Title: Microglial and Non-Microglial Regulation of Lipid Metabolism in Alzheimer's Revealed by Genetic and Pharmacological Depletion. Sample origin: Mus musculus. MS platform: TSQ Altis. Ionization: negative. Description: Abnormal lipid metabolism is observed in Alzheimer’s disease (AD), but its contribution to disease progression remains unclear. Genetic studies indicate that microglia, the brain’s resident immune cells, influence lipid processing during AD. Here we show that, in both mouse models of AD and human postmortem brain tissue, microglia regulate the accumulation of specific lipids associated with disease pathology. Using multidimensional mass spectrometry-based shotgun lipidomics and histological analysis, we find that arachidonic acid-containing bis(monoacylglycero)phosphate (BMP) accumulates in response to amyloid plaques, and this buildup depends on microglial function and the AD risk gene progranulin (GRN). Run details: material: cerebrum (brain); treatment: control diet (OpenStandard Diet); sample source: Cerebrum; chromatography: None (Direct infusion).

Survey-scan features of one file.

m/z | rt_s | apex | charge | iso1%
680.4 | 21 | 2.6e4 | - | -
821.8 | 21 | 2.5e4 | - | -
740.2 | 21 | 2.5e4 | - | -
569.8 | 21 | 2.5e4 | - | -
647.7 | 21 | 2.2e4 | - | -
694.4 | 21 | 1.6e4 | - | -
828.6 | 22 | 4.4e4 | 1 | 62
918.5 | 22 | 4.3e4 | - | -
799.2 | 22 | 4.3e4 | - | -
892.7 | 22 | 4.1e4 | 1 | 83
971.1 | 22 | 3.5e4 | - | -
702.0 | 22 | 3.4e4 | - | -
905.2 | 22 | 3.4e4 | - | -
962.8 | 22 | 3.3e4 | - | -
846.2 | 22 | 2.7e4 | - | -
910.3 | 22 | 2.7e4 | - | -
943.4 | 22 | 2.5e4 | - | -
546.3 | 22 | 2.5e4 | - | -
592.4 | 23 | 3.6e4 | - | -
544.4 | 23 | 3.2e4 | - | -
899.4 | 23 | 2.9e4 | 1 | 82
976.3 | 23 | 2.7e4 | - | -
782.0 | 23 | 2.3e4 | - | -
802.0 | 23 | 2.3e4 | - | -
574.4 | 23 | 2.2e4 | - | -
712.3 | 23 | 2.1e4 | - | -
830.3 | 23 | 2.0e4 | - | -
634.6 | 23 | 1.7e4 | - | -
732.5 | 24 | 5.2e4 | - | -
838.6 | 24 | 3.8e4 | - | -
915.3 | 24 | 3.8e4 | - | -
646.5 | 24 | 3.5e4 | - | -
784.6 | 24 | 3.4e4 | - | -
861.4 | 24 | 3.2e4 | - | -
695.5 | 24 | 3.0e4 | - | -
929.0 | 24 | 2.7e4 | - | -
837.9 | 24 | 2.6e4 | - | -
618.3 | 24 | 2.6e4 | - | -
653.0 | 24 | 2.0e4 | - | -
645.9 | 24 | 1.6e4 | - | -
752.6 | 25 | 4.7e4 | - | -
821.5 | 25 | 4.1e4 | 1 | 80
674.6 | 25 | 3.8e4 | - | -
645.4 | 25 | 3.8e4 | - | -
642.4 | 25 | 3.5e4 | - | -
606.4 | 25 | 3.3e4 | - | -
806.9 | 25 | 3.1e4 | - | -
877.7 | 25 | 2.9e4 | - | -
615.4 | 25 | 2.9e4 | - | -
919.6 | 25 | 2.9e4 | - | -
568.3 | 25 | 2.6e4 | - | -
705.0 | 25 | 2.3e4 | - | -
836.5 | 26 | 6.0e4 | - | -
787.4 | 26 | 5.3e4 | - | -
647.4 | 26 | 4.3e4 | - | -
983.4 | 26 | 3.9e4 | - | -
870.7 | 26 | 3.8e4 | - | -
583.4 | 26 | 3.4e4 | - | -
741.3 | 26 | 3.3e4 | - | -
984.7 | 26 | 3.3e4 | 1 | 96
911.2 | 26 | 3.3e4 | - | -
737.8 | 26 | 2.9e4 | - | -
900.6 | 26 | 2.9e4 | - | -
895.9 | 26 | 2.8e4 | - | -
962.1 | 26 | 2.6e4 | 1 | 91
681.4 | 26 | 2.5e4 | - | -
629.5 | 26 | 2.4e4 | - | -
901.9 | 26 | 2.2e4 | - | -
864.6 | 27 | 5.4e4 | - | -
816.4 | 27 | 4.3e4 | - | -
757.4 | 27 | 4.2e4 | - | -
995.6 | 27 | 4.2e4 | 1 | 67
719.2 | 27 | 4.1e4 | - | -
667.5 | 27 | 3.6e4 | - | -
941.9 | 27 | 3.5e4 | - | -
953.0 | 27 | 3.4e4 | - | -
502.5 | 27 | 3.1e4 | - | -
936.8 | 27 | 2.7e4 | - | -
874.7 | 27 | 2.6e4 | - | -
938.1 | 27 | 2.3e4 | - | -
518.2 | 27 | 1.6e4 | - | -
839.3 | 28 | 4.9e4 | - | -
993.8 | 28 | 3.6e4 | - | -
815.2 | 28 | 3.6e4 | - | -
979.3 | 28 | 3.4e4 | - | -
999.5 | 28 | 3.1e4 | - | -
532.4 | 28 | 3.0e4 | - | -
534.3 | 28 | 3.0e4 | - | -
895.5 | 28 | 3.0e4 | - | -
592.1 | 28 | 1.0e4 | - | -
832.6 | 29 | 4.6e4 | - | -
980.4 | 29 | 3.9e4 | - | -
959.3 | 29 | 3.6e4 | - | -
566.4 | 29 | 3.6e4 | - | -
628.4 | 29 | 3.4e4 | - | -
732.8 | 29 | 3.3e4 | - | -
771.6 | 29 | 3.3e4 | - | -
969.3 | 29 | 3.3e4 | - | -
964.1 | 29 | 3.2e4 | - | -
926.3 | 29 | 3.0e4 | - | -
707.2 | 29 | 3.0e4 | - | -
784.9 | 29 | 2.9e4 | - | -
952.2 | 29 | 2.7e4 | - | -
966.0 | 29 | 2.7e4 | - | -
975.9 | 29 | 2.4e4 | - | -
648.3 | 29 | 2.0e4 | - | -
598.0 | 29 | 1.9e4 | - | -
863.6 | 30 | 6.0e4 | - | -
506.3 | 30 | 3.6e4 | - | -
641.4 | 30 | 3.4e4 | - | -
967.9 | 30 | 3.0e4 | - | -
954.7 | 30 | 3.0e4 | - | -
994.4 | 30 | 2.9e4 | - | -
923.9 | 30 | 2.6e4 | - | -
898.0 | 30 | 2.5e4 | - | -
991.9 | 30 | 2.0e4 | - | -
736.5 | 31 | 6.2e4 | - | -
891.2 | 31 | 4.4e4 | - | -
738.3 | 31 | 4.2e4 | - | -
838.3 | 31 | 4.0e4 | - | -
914.3 | 31 | 3.7e4 | - | -
942.5 | 31 | 3.5e4 | - | -
913.0 | 31 | 3.5e4 | - | -
927.5 | 31 | 3.3e4 | 1 | 78
965.5 | 31 | 3.1e4 | - | -
892.9 | 31 | 2.9e4 | - | -
546.4 | 31 | 2.6e4 | - | -
505.1 | 31 | 2.2e4 | - | -
585.3 | 32 | 4.3e4 | - | -
909.5 | 32 | 3.8e4 | - | -
831.4 | 32 | 3.6e4 | - | -
847.4 | 32 | 3.4e4 | - | -
966.3 | 32 | 3.1e4 | - | -
823.7 | 32 | 3.1e4 | - | -
653.8 | 32 | 2.8e4 | - | -
971.2 | 32 | 2.8e4 | - | -
570.3 | 32 | 2.8e4 | - | -
699.9 | 32 | 2.5e4 | - | -
662.4 | 32 | 2.3e4 | - | -
542.3 | 32 | 2.2e4 | - | -
666.2 | 32 | 2.1e4 | - | -
632.9 | 32 | 1.8e4 | - | -
604.0 | 32 | 1.8e4 | - | -
508.7 | 32 | 3.8e3 | - | -
967.2 | 33 | 4.3e4 | - | -
780.0 | 33 | 4.0e4 | - | -
893.7 | 33 | 3.8e4 | - | -
877.1 | 33 | 3.7e4 | - | -
988.4 | 33 | 3.6e4 | 1 | 80
999.0 | 33 | 3.2e4 | - | -
708.9 | 33 | 2.8e4 | - | -
854.5 | 33 | 2.7e4 | - | -
919.3 | 33 | 2.6e4 | - | -
945.8 | 33 | 2.6e4 | - | -
970.1 | 33 | 2.1e4 | - | -
531.5 | 33 | 2.1e4 | - | -
865.5 | 34 | 4.6e4 | - | -
943.2 | 34 | 3.8e4 | - | -
952.5 | 34 | 3.4e4 | - | -
920.1 | 34 | 3.1e4 | - | -
981.5 | 34 | 3.0e4 | - | -
988.7 | 34 | 2.9e4 | - | -
882.3 | 34 | 2.8e4 | - | -
556.1 | 34 | 2.7e4 | - | -
806.1 | 34 | 2.6e4 | - | -
803.9 | 34 | 2.5e4 | - | -
937.1 | 34 | 2.1e4 | - | -
840.1 | 34 | 1.8e4 | - | -
882.6 | 35 | 5.0e4 | - | -
736.8 | 35 | 4.2e4 | - | -
784.4 | 35 | 4.0e4 | - | -
771.4 | 35 | 3.8e4 | - | -
924.4 | 35 | 3.6e4 | - | -
974.5 | 35 | 3.5e4 | - | -
676.8 | 35 | 3.5e4 | - | -
990.4 | 35 | 3.4e4 | - | -
716.9 | 35 | 2.9e4 | - | -
566.1 | 35 | 2.5e4 | - | -
665.5 | 35 | 2.3e4 | - | -
770.5 | 36 | 4.8e4 | - | -
861.8 | 36 | 4.0e4 | - | -
697.4 | 36 | 3.8e4 | - | -
619.0 | 36 | 3.5e4 | - | -
908.9 | 36 | 3.4e4 | - | -
624.4 | 36 | 2.6e4 | - | -
573.7 | 36 | 2.4e4 | - | -
629.0 | 36 | 1.9e4 | - | -
806.7 | 37 | 5.2e4 | - | -
892.4 | 37 | 4.1e4 | - | -
756.1 | 37 | 2.6e4 | - | -
926.3 | 37 | 2.4e4 | - | -
980.0 | 37 | 2.3e4 | - | -
641.0 | 37 | 1.6e4 | - | -
811.5 | 38 | 5.0e4 | - | -
722.2 | 38 | 4.1e4 | - | -
971.7 | 38 | 3.5e4 | 1 | 90
692.4 | 38 | 2.9e4 | - | -
643.9 | 38 | 2.6e4 | - | -
705.9 | 38 | 1.9e4 | - | -
666.9 | 38 | 1.3e4 | - | -
852.5 | 39 | 4.0e4 | 1 | 86
693.2 | 39 | 4.0e4 | - | -
962.4 | 39 | 3.1e4 | - | -
615.3 | 39 | 3.0e4 | - | -
783.9 | 39 | 2.7e4 | - | -
911.2 | 39 | 2.7e4 | - | -
640.2 | 39 | 2.3e4 | - | -
871.0 | 39 | 1.8e4 | - | -
780.6 | 40 | 4.8e4 | - | -
848.6 | 40 | 4.8e4 | - | -
768.5 | 40 | 4.6e4 | - | -
923.0 | 40 | 4.3e4 | - | -
982.9 | 40 | 4.3e4 | - | -
951.5 | 40 | 4.1e4 | - | -
925.5 | 40 | 3.7e4 | - | -
758.7 | 40 | 3.7e4 | - | -
545.1 | 40 | 3.4e4 | - | -
579.3 | 40 | 3.4e4 | - | -
711.2 | 40 | 3.4e4 | - | -
877.3 | 40 | 3.2e4 | - | -
530.3 | 40 | 3.0e4 | - | -
832.2 | 40 | 2.9e4 | - | -
909.8 | 40 | 2.9e4 | - | -
987.7 | 40 | 2.8e4 | - | -
825.9 | 40 | 2.8e4 | - | -
976.5 | 40 | 2.4e4 | - | -
814.0 | 40 | 2.3e4 | - | -
948.9 | 40 | 2.3e4 | - | -
970.5 | 41 | 4.5e4 | - | -
977.5 | 41 | 3.8e4 | - | -
921.9 | 41 | 3.8e4 | - | -
610.4 | 41 | 3.4e4 | - | -
682.2 | 41 | 2.6e4 | - | -
626.3 | 41 | 2.5e4 | - | -
941.9 | 41 | 2.2e4 | - | -
902.3 | 41 | 1.9e4 | - | -
593.2 | 42 | 4.2e4 | - | -
973.5 | 42 | 3.7e4 | - | -
805.2 | 42 | 3.6e4 | - | -
934.9 | 42 | 3.2e4 | - | -
733.4 | 42 | 3.2e4 | - | -
883.1 | 42 | 2.0e4 | - | -
846.7 | 43 | 5.4e4 | - | -
723.7 | 43 | 5.3e4 | - | -
868.0 | 43 | 4.6e4 | - | -
980.9 | 43 | 4.1e4 | - | -
919.7 | 43 | 3.5e4 | - | -
602.7 | 43 | 2.8e4 | - | -
930.2 | 43 | 2.8e4 | - | -
964.9 | 43 | 2.8e4 | - | -
808.9 | 44 | 1.0e5 | - | -
701.5 | 44 | 6.3e4 | - | -
829.8 | 44 | 3.7e4 | - | -
823.4 | 44 | 3.5e4 | - | -
861.4 | 44 | 3.1e4 | - | -
650.4 | 44 | 3.0e4 | - | -
924.7 | 44 | 3.0e4 | - | -
526.3 | 44 | 3.0e4 | - | -
986.9 | 44 | 3.0e4 | - | -
786.0 | 44 | 2.7e4 | - | -
972.2 | 44 | 2.5e4 | - | -
967.7 | 44 | 2.4e4 | - | -
665.0 | 44 | 2.1e4 | - | -
773.9 | 45 | 5.4e4 | - | -
862.1 | 45 | 4.3e4 | - | -
568.4 | 45 | 4.2e4 | - | -
838.8 | 45 | 3.9e4 | - | -
552.1 | 45 | 3.3e4 | - | -
820.0 | 45 | 3.3e4 | - | -
714.4 | 45 | 3.0e4 | - | -
903.1 | 45 | 2.8e4 | - | -
933.8 | 45 | 2.7e4 | - | -
848.0 | 46 | 3.8e4 | - | -
960.3 | 46 | 3.4e4 | - | -
910.2 | 46 | 3.0e4 | - | -
951.9 | 46 | 2.9e4 | - | -
990.9 | 46 | 2.4e4 | - | -
590.6 | 46 | 1.6e4 | - | -
641.8 | 46 | 1.3e4 | - | -
624.8 | 46 | 1.2e4 | - | -
798.3 | 47 | 4.4e4 | - | -
898.9 | 47 | 3.4e4 | - | -
705.6 | 47 | 3.4e4 | - | -
916.0 | 47 | 2.7e4 | - | -
985.1 | 48 | 4.1e4 | - | -
910.6 | 48 | 3.1e4 | - | -
991.9 | 48 | 2.9e4 | - | -
976.0 | 48 | 2.6e4 | - | -
998.7 | 48 | 2.1e4 | - | -
857.0 | 49 | 3.8e4 | - | -
931.5 | 49 | 3.2e4 | - | -
856.4 | 49 | 3.2e4 | - | -
934.4 | 49 | 3.0e4 | 1 | 79
515.5 | 49 | 3.0e4 | - | -
859.1 | 49 | 2.9e4 | - | -
665.8 | 49 | 2.3e4 | - | -
883.3 | 50 | 5.1e4 | - | -
899.8 | 50 | 3.4e4 | - | -
602.3 | 51 | 4.2e4 | - | -
868.6 | 51 | 4.0e4 | - | -
963.4 | 51 | 3.5e4 | - | -
574.2 | 51 | 3.5e4 | - | -
847.2 | 51 | 3.4e4 | - | -
976.8 | 51 | 2.7e4 | - | -
518.8 | 51 | 1.7e4 | - | -
575.8 | 51 | 9.5e3 | - | -
726.7 | 52 | 8.2e4 | - | -
783.4 | 52 | 4.4e4 | - | -
603.4 | 52 | 3.4e4 | - | -
836.2 | 52 | 3.3e4 | - | -
871.0 | 52 | 3.2e4 | - | -
906.1 | 52 | 3.1e4 | - | -
982.9 | 52 | 2.8e4 | - | -
996.8 | 52 | 2.4e4 | - | -
697.5 | 52 | 2.3e4 | - | -
810.6 | 53 | 7.7e4 | - | -
834.0 | 53 | 3.7e4 | - | -
581.3 | 53 | 3.4e4 | - | -
908.0 | 53 | 2.8e4 | - | -
928.2 | 53 | 2.7e4 | - | -
720.1 | 53 | 2.3e4 | - | -
709.7 | 53 | 1.8e4 | - | -
757.8 | 54 | 3.1e4 | - | -
904.3 | 54 | 3.1e4 | - | -
862.2 | 55 | 4.1e4 | - | -
952.3 | 55 | 3.8e4 | - | -
683.4 | 55 | 3.5e4 | - | -
650.0 | 55 | 2.0e4 | - | -
669.7 | 55 | 1.5e4 | - | -
679.4 | 56 | 5.3e4 | - | -
816.6 | 56 | 4.6e4 | - | -
913.4 | 56 | 3.9e4 | - | -
928.5 | 57 | 2.3e4 | - | -
